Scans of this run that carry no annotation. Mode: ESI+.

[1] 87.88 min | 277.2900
259.2451 28
146.1604 999
132.1758 401

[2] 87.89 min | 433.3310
322.9151 22
210.9495 140
208.9525 137
154.1199 56
149.0232 146
98.9842 999

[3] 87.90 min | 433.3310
425.1551 31
416.3332 248
415.4120 487
397.3425 63
389.3170 30
387.4397 33
377.3258 32
375.3849 138
374.1979 51
373.2861 75
372.3557 22
359.2693 28
358.2983 23
345.2658 27
323.9760 46
323.0002 521
322.0229 117
320.9646 762
319.0515 81
312.3219 29
307.2749 187
301.2500 33
293.1718 238
289.1469 999
288.0155 36
279.0879 28
275.1435 972
211.0421 112
209.1081 77
163.1940 27
155.1219 79
154.1427 180
148.9767 157
141.1029 747
127.0819 639
99.0903 220

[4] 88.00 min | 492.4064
484.9446 57
483.7486 137
475.3422 717
474.4241 999
464.2357 37
457.3925 183
456.4090 65
449.4243 78
448.7376 86
447.3845 782
446.3507 77
436.8372 67
436.0271 47
435.2234 60
434.2825 273
433.3274 278
432.2149 347
431.2779 53
430.3173 70
425.0024 40
415.3227 61
411.2358 68
407.1831 49
406.2753 87
405.2646 67
404.3929 50
403.3368 45
395.4230 37
391.2806 46
378.3833 50
362.3116 50
357.2106 35
334.0822 40
329.2516 72
325.1766 42
270.3301 80

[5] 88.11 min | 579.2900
571.1713 41
562.6470 83
561.5895 257
560.6542 87
543.5311 22
534.4534 22
521.4436 82
520.4540 25
519.4302 90
518.5348 33
301.2243 999
267.3126 72
239.2179 102

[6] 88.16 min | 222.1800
207.2040 215
205.1848 521
204.2222 999
195.2522 53
193.2478 75
190.2009 35
184.8411 42
181.8854 50
181.1756 226
180.1900 697
176.2188 136
163.1638 418
162.1158 709
159.1501 146
150.1768 25
139.1321 63
138.0461 24
127.0778 29
118.9552 85
111.0747 33
95.0756 25
83.0686 46

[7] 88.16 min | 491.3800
436.1411 468
403.1983 393
260.1154 304
255.1191 632
213.2318 367
211.0938 473
197.0774 710
179.0264 801
121.1001 467
111.1175 416
109.1014 999
107.9847 329
98.0829 320
95.0853 536

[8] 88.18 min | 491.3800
483.5876 30
482.8742 52
475.4384 40
474.4246 358
473.4043 999
463.4083 44
456.3408 42
455.3066 79
450.2862 102
449.3795 55
448.7195 46
447.4242 52
446.5197 37
445.3944 44
435.3830 42
434.4173 33
433.2802 257
432.3096 65
431.3699 281
429.4887 40
428.2751 31
418.3333 34
417.2747 40
407.3021 36
405.4102 43
403.3915 133
379.2404 47
377.2936 45
366.3946 37
351.3360 38
329.2485 60
323.2602 28
273.0144 30
211.1532 28
179.1767 60
123.0729 45

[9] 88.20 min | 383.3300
366.3855 282
365.3064 999
351.2122 34
348.3468 49
347.3761 65
341.3215 34
339.3506 45
337.1710 92
328.2136 122
327.1627 497
326.0860 55
325.2685 242
324.1299 88
323.2719 242
309.2617 70
301.3313 200
299.1590 38
295.3074 121
271.2681 37
269.1896 48
265.2532 43
255.2492 44
253.2422 79
251.2404 36
247.2705 294
239.2300 33
225.1501 35
211.2076 43
193.0208 59
191.2219 39
185.1395 35
183.1839 41
177.1665 59
161.1422 41
157.1366 38
137.0969 42

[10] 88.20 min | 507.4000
489.4668 373
371.1566 418
321.0152 276
316.2356 326
311.1081 325
271.0473 388
243.0158 999
193.1714 394
167.1083 264
134.9497 303
125.0967 312
123.1168 508
121.8389 264
111.1169 556
109.1010 525
97.1012 391
95.0851 689

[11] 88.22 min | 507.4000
499.3353 49
490.4250 187
489.4625 999
485.8543 38
475.6872 32
472.4365 46
471.3537 139
463.4073 65
462.5619 43
461.3420 30
459.2787 29
457.6806 35
450.4221 32
449.3616 230
448.3001 120
447.3503 337
445.4225 106
433.4485 63
420.2328 30
419.0936 86
391.4340 36
381.7234 34
362.4279 28
353.2711 40
339.2670 32
335.4038 37
326.8965 30
306.1506 28
305.3088 52
291.2402 58
285.3417 34
279.3056 30
267.2364 30
253.1654 48
224.8505 65
211.1190 56

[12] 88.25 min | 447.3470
307.2479 270
289.1313 999
149.0662 39
141.9105 20
141.1144 656
99.1254 148
85.0970 164

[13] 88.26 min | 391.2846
279.1566 999
261.0081 185
167.0359 181
149.0440 940
113.0994 361
71.1028 158

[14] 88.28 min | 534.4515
474.8711 999
471.8808 377
455.4771 571
423.2963 400
377.4285 425
307.6716 407
231.9762 486
218.0337 458
167.8938 406
142.0868 431
125.1525 415
99.9613 377
93.9633 422

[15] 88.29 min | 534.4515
526.3026 88
517.5919 884
516.5988 999
515.9160 79
506.4069 70
499.3994 125
498.7586 56
491.3163 79
490.5062 54
488.4917 110
477.3108 165
476.3950 378
475.4335 222
474.2468 270
462.5042 64
461.4958 93
460.3867 52
458.2939 101
456.5481 64
450.2841 73
449.3651 74
447.4666 316
446.4995 89
437.5174 55
413.4362 71
409.2292 48
403.3967 116
393.3874 43
389.1539 86
384.3800 39
343.2478 106
327.2494 50
325.3194 44
285.1027 42
280.3033 56
278.2497 48

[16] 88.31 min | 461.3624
461.3581 48
448.4114 24
403.2230 28
329.1580 55
313.1586 34
269.1362 47
261.9169 23
255.1204 111
183.0628 34
182.8795 21
179.0254 45
167.0315 28
165.0442 24
149.0233 999
136.9740 24
123.0427 25
118.9123 29
111.0573 24
110.0431 26
107.1314 25

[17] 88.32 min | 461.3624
444.2976 86
443.3547 257
425.4178 28
417.3145 29
415.4360 37
405.3198 46
403.3441 143
402.2537 23
401.3528 140
400.6929 26
387.2708 50
373.4422 30
329.2582 36
321.1864 250
307.2650 297
303.8131 26
303.1124 738
289.1393 999
287.9669 45
269.2276 32
255.1523 71
167.0217 23
155.1235 518
148.9876 90
141.0740 752
113.0880 56
99.0984 340
85.0728 241
83.1179 72

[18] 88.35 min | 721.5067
601.5167 31
595.3337 23
533.3752 22
469.1915 43
197.0785 25
195.0989 22
185.0775 81
184.0732 999
146.9817 60
123.0416 21
97.1015 22
95.0854 30

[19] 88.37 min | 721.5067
705.5393 71
704.7917 388
703.8251 999
702.8558 758
689.7664 86
686.6597 197
685.8130 207
664.8547 69
663.5560 212
662.6250 88
661.5344 753
659.8828 68
647.4908 71
637.2686 82
636.4786 79
635.8296 120
634.6451 83
633.4944 68
632.7466 68
623.6785 435
622.7126 73
617.3383 104
606.6862 143
597.6808 350
596.3412 74
595.4605 432
580.5215 77
574.8392 88
547.4200 106
525.4136 67
521.4309 71
483.4959 74
437.2650 98
397.3210 151
385.1887 79
184.0542 725

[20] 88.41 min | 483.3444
475.2777 81
466.4008 552
465.4003 999
448.4054 58
447.2224 80
440.3110 71
439.3063 53
437.3194 91
426.2784 42
425.2291 314
424.2865 164
423.2326 386
409.3574 95
407.3160 38
398.3742 95
396.4814 66
395.2043 67
353.2601 69
351.1714 57
343.3698 67
339.3672 40
337.3311 55
329.3660 112
323.1021 44
313.1842 40
309.1455 50
301.2109 92
283.1018 50
281.2089 43
269.2701 40
267.1602 43
255.2542 49
227.1885 232
171.1157 55
125.0878 43
123.0960 76

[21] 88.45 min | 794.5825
777.7048 195
776.8025 763
759.7222 47
758.7355 75
751.1846 74
736.7440 134
735.7666 422
734.6793 150
720.6912 44
710.5400 43
709.6343 53
670.8700 73
662.8302 46
653.7861 999
652.7817 58
651.9866 120
632.9252 49
605.9189 79
604.4814 60
577.6420 147
566.7347 48
551.7938 117
549.7544 276
537.6145 87
535.7086 139
523.6244 690
521.6178 362
510.4701 63
509.6198 87
507.5527 50
495.5944 344
494.5193 96
493.5618 160
467.5126 43
406.4400 51
184.0370 248

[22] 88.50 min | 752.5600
744.4780 39
735.8319 565
734.7410 999
717.5237 31
716.8147 36
709.5056 88
694.7905 79
693.5944 264
692.8379 154
691.8374 31
667.0566 44
665.5258 110
654.6411 46
648.7903 33
628.6324 73
621.4244 36
611.7298 111
608.6121 31
577.6652 59
569.7030 58
563.7678 34
535.8511 33
509.5105 33
507.6693 50
496.5043 40
481.5199 83
479.4941 208
474.3766 33
453.4694 32
392.3687 839
390.3388 66
389.4267 313
365.2491 44
364.3303 578
361.3791 198
266.2966 40

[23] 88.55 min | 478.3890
469.2354 34
462.4494 62
461.4033 655
460.4061 999
450.4380 40
443.3582 158
442.5285 106
438.3100 55
437.5158 82
436.7643 47
434.4932 43
422.8253 34
421.2896 140
420.3586 177
415.3661 41
405.4539 83
403.4517 38
391.4398 295
389.3286 37
385.4543 40
384.3500 44
383.3958 30
378.4352 47
376.1341 32
375.4008 52
367.2840 55
365.3443 40
351.2600 37
345.3545 34
344.3796 35
293.3223 42
267.2385 30
263.2730 32
243.2516 30
180.0887 35
170.0267 61

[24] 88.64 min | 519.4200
505.6772 318
445.8265 337
445.2395 583
441.0702 433
429.7416 297
387.1960 858
386.0168 347
379.3387 309
354.0571 305
327.1805 514
313.1621 563
301.8069 382
281.2646 473
280.2664 422
255.1204 999
253.1383 457
239.1266 501
195.1000 893
181.0834 516
123.1161 448
117.9099 306
112.8911 308
109.1010 819
95.0850 330

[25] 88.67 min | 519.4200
510.9340 48
502.3863 292
501.5178 999
484.4714 51
483.5028 165
477.4442 74
475.2683 57
473.4772 46
463.4687 80
462.4835 67
461.3032 301
460.3784 192
459.3444 394
457.2628 64
453.6858 54
445.3648 134
443.4766 83
431.3413 85
425.1880 44
405.3547 73
403.3540 56
389.2380 63
387.3501 101
371.3285 65
357.3340 44
347.2362 47
341.3393 62
333.2039 43
329.2033 58
327.2870 42
313.2775 96
255.2932 81
253.2762 126
239.1934 49
195.2399 86
181.2305 73

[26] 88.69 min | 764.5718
754.6242 22
704.5690 23
677.3040 26
663.2747 24
640.5989 52
623.5004 152
539.3765 24
535.8308 21
493.4224 23
458.2253 21
428.8023 22
389.7825 21
289.9750 20
271.2748 24
251.1508 22
186.0780 94
185.0774 189
184.0732 999
172.0233 22
129.0083 22
124.9987 32
123.1164 30
109.1015 35
106.9855 20
102.1278 353
97.1012 21
95.0858 42

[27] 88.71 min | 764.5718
756.0522 93
747.8535 413
746.7467 679
734.4482 35
732.5859 35
729.8503 70
728.8237 124
721.6543 71
720.6058 38
718.8376 45
705.8108 102
704.7037 168
704.0741 49
693.5480 75
690.1562 65
679.7356 61
678.6003 82
677.5101 72
668.5718 40
666.5498 43
663.5812 41
658.9177 47
640.7061 171
624.3482 95
623.5899 999
605.7479 54
603.5942 34
602.8121 47
579.6519 72
519.7439 70
493.5876 152
479.5516 44
465.4411 146
283.1827 35
185.0792 49
184.0597 152

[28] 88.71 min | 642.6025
642.5944 999
625.4711 52
624.5633 48
525.5795 143
508.7686 56
489.3956 53
392.0197 45
283.2565 73
255.2314 129
238.0458 48
233.8887 48
233.0384 46
140.1743 45
92.0581 43

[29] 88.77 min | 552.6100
535.6620 638
534.6615 999
496.3888 509
495.4158 115
494.4642 150
493.4030 124
492.2185 112
352.3808 130
297.3651 113
296.3359 339

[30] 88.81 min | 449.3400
432.3549 568
431.4126 497
426.4297 60
413.3957 61
411.3749 85
408.3965 50
392.6512 88
391.3127 82
390.3915 127
389.3154 379
381.3521 70
376.3448 80
371.3483 169
370.3932 86
361.3156 115
353.3400 49
350.4231 45
349.3313 48
347.4290 72
309.2972 599
308.2338 492
295.2831 69
293.0511 118
291.2522 885
290.2258 999
289.0830 357
287.0938 92
283.3480 56
277.2161 51
244.9963 54
229.1420 60
143.1573 226
142.1508 879
141.1322 901
133.0357 50
99.0619 279

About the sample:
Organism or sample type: Mus musculus; MERS coronavirus
Mass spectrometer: LTQ Orbitrap Velos
Preparation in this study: MPLEx chloroform/methanol extraction of lung homogenate; lipid (organic) phase analysed by LC-MS/MS on an LTQ Orbitrap Velos, positive mode, HSS T3 column.
Treatment: icMERS-CoV MA1 infection, 5x10^6 pfu
Time: day 7
Method: lipidomics LC-MS/MS positive mode, LTQ Orbitrap Velos, HSS T3
Strain: C57BL/6J-hDPP4
Dose: 5x10^6 pfu
Material: lung
Dataset: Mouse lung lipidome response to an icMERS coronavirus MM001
